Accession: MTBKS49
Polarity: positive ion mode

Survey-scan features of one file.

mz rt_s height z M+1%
889.411 836 7.1e1 - -
887.394 836 6.6e1 - -
788.483 836 6.4e1 - -
764.393 836 5.5e1 - -
815.437 837 1.5e2 - -
789.456 837 1.3e2 - -
703.278 837 9.4e1 - -
544.358 837 8.5e1 - -
669.261 837 8.5e1 - -
497.297 837 7.9e1 - -
184.982 837 6.4e1 - -
445.183 837 5.4e1 - -
598.399 837 9.2e1 - -
689.274 837 8.6e1 - -
793.423 837 7.3e1 - -
695.383 837 6.5e1 - -
780.525 838 1.8e2 - -
670.286 838 1.2e2 - -
752.473 838 1.2e2 - -
881.426 838 8.7e1 - -
953.574 838 8.1e1 - -
575.382 838 1.9e2 1 47
786.460 838 1.4e2 - -
754.462 838 1.3e2 - -
177.050 838 8.4e1 - -
893.454 838 6.7e1 1 59
317.205 838 6.4e1 - -
773.390 838 6.3e1 - -
788.473 838 6.2e1 - -
755.455 838 6.1e1 - -
624.399 839 1.2e2 - -
703.284 839 1.0e2 - -
852.522 839 8.3e1 - -
724.445 839 6.8e1 - -
909.448 839 6.7e1 - -
511.269 839 6.0e1 - -
827.489 839 2.0e2 - -
838.510 839 1.9e2 - -
891.465 839 1.8e2 - -
836.457 839 1.4e2 - -
